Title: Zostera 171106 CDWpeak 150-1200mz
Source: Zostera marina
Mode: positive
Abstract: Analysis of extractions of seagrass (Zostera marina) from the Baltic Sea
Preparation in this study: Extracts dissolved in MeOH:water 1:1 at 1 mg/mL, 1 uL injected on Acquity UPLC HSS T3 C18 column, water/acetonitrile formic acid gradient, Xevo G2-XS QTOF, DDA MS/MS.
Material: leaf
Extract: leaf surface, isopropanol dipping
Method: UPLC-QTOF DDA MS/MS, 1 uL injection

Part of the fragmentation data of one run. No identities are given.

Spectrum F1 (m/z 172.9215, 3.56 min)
153.0669:2
154.0050:3
154.0622:2
155.9728:5
156.9209:2
156.9649:3
158.0026:100
158.9546:2
158.9643:7
159.0084:11
159.1061:3
160.1016:2

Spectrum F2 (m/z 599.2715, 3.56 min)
237.0260:62
263.0756:34
309.0308:45
313.7379:40
316.8440:53
324.2397:45
361.6668:36
368.9459:40
377.9242:45
418.2247:62
437.7404:41
438.6649:34
451.7059:38
454.7217:47
461.0205:36
494.7335:43
501.6656:38
505.2941:36
513.1281:40
517.9534:34
526.3019:100
537.2825:49
569.3117:38
581.2847:36
597.0457:55

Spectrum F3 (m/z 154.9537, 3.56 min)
153.9544:4
153.9967:25
154.0643:4
154.0897:2
154.1049:2
154.1179:2
154.1510:2
154.9910:100
155.0466:2
155.0539:5
155.0722:10
155.0874:8
155.1006:2
155.1086:5
155.1315:5
155.1600:3

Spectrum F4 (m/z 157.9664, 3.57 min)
157.0052:2
157.0443:2
157.0553:1
157.0837:14
157.1025:5
157.1091:3
158.0025:39
158.0379:2
158.0619:1
158.0952:100
158.1452:1
158.1527:1
158.1862:1

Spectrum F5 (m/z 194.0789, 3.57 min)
151.9446:6
151.9797:7
152.9619:22
152.9737:4
152.9816:5
152.9925:6
153.0081:9
153.0322:7
153.9538:12
153.9613:27
153.9827:8
154.9601:19
154.9686:45
154.9881:100
155.9736:81
156.0081:5
156.9632:6
156.9753:12
156.9919:3
174.0428:4
178.9902:7
179.9908:14

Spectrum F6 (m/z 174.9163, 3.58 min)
149.9961:5
153.0934:2
158.0015:100
158.9606:12
159.0083:2

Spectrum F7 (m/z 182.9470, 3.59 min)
152.0336:98
154.0993:69
155.0883:100
156.9736:79
157.0804:95
165.0901:86
166.0681:98
167.0088:90

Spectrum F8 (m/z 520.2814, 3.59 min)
159.0793:4
174.8934:4
175.0959:8
177.1134:100
178.1166:8
193.7952:4
221.1350:22
221.1514:3
222.1387:3
240.0236:4
265.1695:7
280.7076:4
291.1080:4
309.1991:6
311.2081:5
316.1842:3
342.8146:4
358.8221:11
371.2326:4
375.7312:5
397.2973:3
415.2605:9
419.7118:3
443.8106:3
494.0824:12
503.2997:14
503.3159:13
504.3114:5

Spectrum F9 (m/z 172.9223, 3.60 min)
154.9638:4
156.0485:2
158.0040:100
158.9587:5
159.0118:2
159.1102:2

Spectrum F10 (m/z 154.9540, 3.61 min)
153.9563:6
153.9981:21
154.0232:3
154.0363:4
154.0773:5
154.9618:4
154.9897:100
155.0201:3
155.0692:3
155.0836:8
155.0926:3
155.1055:9
155.1162:6

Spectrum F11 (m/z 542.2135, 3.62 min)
183.0894:28
214.1481:35
330.1815:72
339.7969:49
359.0560:57
374.9564:31
401.7246:62
419.9706:29
422.8930:28
423.6883:28
438.9636:28
441.7995:71
444.2505:28
448.7393:31
452.7971:66
462.2321:26
463.2602:31
482.2732:31
483.7775:49
505.7076:44
507.3008:28
508.2737:41
523.2768:34
523.2978:100
525.3061:54

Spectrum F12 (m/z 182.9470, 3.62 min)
152.9740:60
153.9604:100
165.9151:62

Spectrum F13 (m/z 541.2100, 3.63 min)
215.1710:17
243.8954:17
244.1283:16
291.8663:12
314.8033:14
324.0558:19
330.0607:11
352.9235:14
372.6690:13
373.7934:22
384.6901:17
390.8720:14
394.7702:17
401.9999:16
413.6997:12
418.7894:13
428.2278:12
441.3879:13
441.8001:23
442.7966:24
467.0938:14
482.2567:100
483.2464:14
497.2326:34
503.3419:19
513.1041:26
524.2877:12
538.5379:13

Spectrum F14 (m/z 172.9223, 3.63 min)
154.9662:11
155.9630:3
155.9744:5
155.9846:3
156.9677:3
158.0034:100
158.1207:3
158.9653:3

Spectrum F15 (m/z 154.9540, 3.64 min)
153.2002:100

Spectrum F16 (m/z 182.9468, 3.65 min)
150.9776:92
154.0656:100
155.0462:75
155.0909:94
170.1170:78
178.1260:75

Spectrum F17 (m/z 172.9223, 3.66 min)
155.1084:5
155.1184:3
157.0905:4
158.0028:100
158.9494:2
158.9604:5
159.0798:2
170.8797:2

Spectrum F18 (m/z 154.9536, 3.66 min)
153.9932:8
154.0038:2
154.0156:2
154.0283:2
154.0402:2
154.0681:2
154.0830:5
154.0996:3
154.9648:2
154.9910:100
155.0564:2
155.0675:2
155.0901:4
155.0980:2
155.1065:2
155.1186:4
155.1314:5
155.1504:3
155.1566:2

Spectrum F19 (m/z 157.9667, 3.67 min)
150.0553:78
155.1133:48
155.1725:100

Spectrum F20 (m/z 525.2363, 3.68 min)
282.2189:48
308.1726:61
314.2465:43
321.7591:52
329.9691:41
330.1385:77
333.9404:70
349.8870:45
368.7226:64
376.0345:41
400.7992:50
402.2221:45
406.9106:48
407.9525:43
409.7997:41
414.2242:61
421.0897:45
425.7519:45
425.9157:41
428.9997:57
431.4335:50
443.9178:100
447.6886:43
477.3078:57
479.7524:55
484.2185:48
485.2587:55
512.7358:48

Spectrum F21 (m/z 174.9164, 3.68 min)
151.1128:3
155.0898:2
156.0312:3
156.9657:2
158.0041:100
158.0660:4
158.1001:3
158.9523:8
159.0083:8
159.0862:5

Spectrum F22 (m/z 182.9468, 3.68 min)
151.0422:40
155.0915:100
164.1154:90
165.0561:77
165.9222:77
166.1042:57
176.9973:47

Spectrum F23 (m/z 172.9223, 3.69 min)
154.9825:7
158.0029:100
158.9597:5
159.0028:2
166.9897:2

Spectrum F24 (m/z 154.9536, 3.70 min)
153.9974:24
154.0132:9
154.0528:3
154.0706:3
154.0835:6
154.1584:3
154.9562:3
154.9647:3
154.9905:100
155.0513:3
155.0640:4
155.0822:6
155.0872:3
155.1082:3
155.1286:3

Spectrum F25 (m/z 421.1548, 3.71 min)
165.0358:15
199.0403:16
210.0301:15
243.1238:18
245.1167:29
253.0954:23
290.9893:19
295.1362:14
298.0357:16
305.0202:15
317.9615:16
328.8336:27
337.9073:14
339.2087:22
339.7875:34
339.8106:15
340.0423:18
342.9576:14
345.0454:15
360.8947:27
361.6870:22
363.1876:19
376.9920:16
384.0084:14
393.1057:17
403.1995:100
405.9221:15
419.2163:15

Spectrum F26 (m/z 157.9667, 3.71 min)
156.1165:100

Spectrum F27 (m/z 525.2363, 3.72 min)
185.7801:38
195.1010:39
233.1521:46
280.1155:28
307.0228:35
315.0094:29
315.9664:33
323.0551:100
331.7090:32
336.0726:31
336.7221:46
344.3789:33
351.1434:40
362.8514:33
370.7658:29
373.9307:39
398.7003:29
401.7852:46
411.9673:33
429.9366:29
436.8875:33
441.0417:31
443.0740:31
444.7993:29
450.9312:39
468.9839:33
498.1438:36
509.2587:47

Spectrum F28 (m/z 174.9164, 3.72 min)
155.0822:2
157.0887:3
158.0023:100
158.0483:4
158.9609:7
158.9657:2
159.1093:2
165.0192:4
170.0104:6

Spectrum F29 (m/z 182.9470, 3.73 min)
155.0859:87
159.1098:53
161.0620:95
164.9882:100
165.0601:70

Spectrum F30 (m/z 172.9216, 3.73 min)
154.9665:5
155.0659:3
156.1266:3
157.0870:2
158.0022:100
158.9656:8
159.0054:4
159.1031:7
160.1070:2

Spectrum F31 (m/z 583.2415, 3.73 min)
155.0822:53
213.0278:100
245.9203:97
270.9431:47
277.0963:50
299.9339:47
315.9589:55
359.8525:53
362.1530:50
385.2656:50
393.0165:55
413.9230:50
422.8592:50
431.8423:74
439.2134:47
439.7267:92
461.9688:79
466.6776:53
477.1286:47
495.8496:53
507.6983:47
520.3447:63
525.2740:63
525.3096:87
536.3331:47
554.6225:71
567.3201:89
576.9722:79

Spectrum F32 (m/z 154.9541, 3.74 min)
153.9910:3
153.9970:3
154.0063:3
154.0418:3
154.0858:3
154.1412:3
154.1579:9
154.9845:43
154.9911:100
155.0445:3
155.0720:11
155.0880:7
155.1026:2
155.1215:6
155.1293:8
155.1561:6

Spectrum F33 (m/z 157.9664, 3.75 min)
156.9959:3
157.0457:6
157.0583:1
157.0686:2
157.0815:5
157.1050:5
158.0019:61
158.0295:1
158.0675:1
158.0956:100
158.1169:3
158.1493:4

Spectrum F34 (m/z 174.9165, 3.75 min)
151.0742:3
157.0616:3
158.0027:100
158.0948:4
158.9531:4
158.9601:11
158.9680:22
158.9809:4
159.0014:7
159.0976:4
160.1090:4
160.1213:8
161.0563:3

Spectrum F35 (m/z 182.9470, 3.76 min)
156.0655:95
159.0467:91
166.9522:100
170.9877:77

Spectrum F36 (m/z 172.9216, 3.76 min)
154.1683:2
154.9914:4
155.0853:2
155.1051:4
155.9624:5
155.9781:2
158.0017:100
158.0961:6
158.9614:5
159.0013:6

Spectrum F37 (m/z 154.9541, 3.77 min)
153.9896:7
153.9987:5
154.0593:3
154.0755:6
154.0951:3
154.1045:4
154.9628:5
154.9891:100
155.0292:3
155.0388:4
155.0740:6
155.0836:21
155.0951:6
155.1245:9
155.1540:3

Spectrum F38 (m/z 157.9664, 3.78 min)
155.1165:100

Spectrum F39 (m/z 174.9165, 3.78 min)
158.0033:100
158.9571:8

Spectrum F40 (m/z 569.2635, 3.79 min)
208.7588:26
229.1077:41
249.0449:100
251.9169:38
278.9064:29
282.1017:55
324.1313:49
334.7857:28
345.1529:29
346.1352:30
348.0071:29
372.1311:42
389.9100:35
397.7875:28
400.7693:36
410.8408:38
420.1360:43
421.8364:26
428.9969:32
439.1369:35
440.8532:41
444.1194:35
444.9048:54
470.7285:38
489.4926:28
494.1310:48
499.1349:26
528.1383:26

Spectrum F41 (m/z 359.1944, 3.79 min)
167.1512:40
211.1179:46
212.8650:64
217.1108:100
234.8717:41
240.8304:43
264.9838:59
272.8926:68
273.9100:64
278.7695:64
278.7854:71
278.8677:48
280.8163:64
281.0531:68
281.9064:46
282.0167:78
299.8547:43
300.9436:57
302.9223:38
308.2152:52
329.7033:40
333.1631:41
336.1439:44
341.1382:54
349.8643:46
351.1791:62
359.1976:67

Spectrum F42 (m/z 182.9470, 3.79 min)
155.0919:83
159.9743:60
161.0601:40
165.9859:100
166.9819:61
167.0961:55
175.0784:71
179.0008:45

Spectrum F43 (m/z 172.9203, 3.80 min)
149.9951:3
153.1220:3
153.9817:3
154.0243:4
155.0813:3
155.9750:3
156.9716:3
157.8048:3
158.0015:100
158.9557:6
159.1171:4

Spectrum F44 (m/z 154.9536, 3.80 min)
153.9543:4
153.9650:3
153.9973:32
154.0549:5
154.0689:4
154.1205:2
154.1595:3
154.9885:100
155.0653:8
155.0887:3
155.1300:12
155.1464:3

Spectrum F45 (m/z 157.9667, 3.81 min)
157.0098:1
157.0420:1
157.0494:2
157.0598:7
157.0824:3
157.1031:4
157.1117:2
157.9947:9
158.0046:53
158.0455:1
158.0957:100
158.1261:1
158.1444:2
158.1527:1
158.1647:1

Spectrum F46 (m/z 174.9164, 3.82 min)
150.9916:3
155.9014:3
156.0445:2
157.0118:3
158.0028:100
158.0915:6
158.9595:4
158.9642:8
159.0070:2
160.0073:4

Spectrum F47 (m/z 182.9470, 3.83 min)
153.0959:55
154.9678:55
155.0849:67
159.1159:57
164.0680:64
164.9950:100
165.0839:62
165.9972:59

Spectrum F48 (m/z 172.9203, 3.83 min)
153.0535:8
153.9559:2
153.9740:3
154.9647:4
154.9819:4
155.0798:11
157.0934:5
158.0038:100
158.0898:3
158.9600:6
159.0057:2
159.0991:2
162.1319:2

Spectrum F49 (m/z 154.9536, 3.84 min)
153.9943:10
154.0050:9
154.0450:5
154.0880:5
154.1341:3
154.1569:3
154.9905:100
155.0334:4
155.0615:2
155.0903:6
155.1056:4
155.1214:3
155.1525:4

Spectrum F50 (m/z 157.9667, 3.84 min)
150.8874:69
154.9749:69
155.0894:100

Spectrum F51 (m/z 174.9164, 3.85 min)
155.0875:4
158.0028:100
158.0834:3
158.9617:9
158.9685:3
159.0018:3
164.0440:3
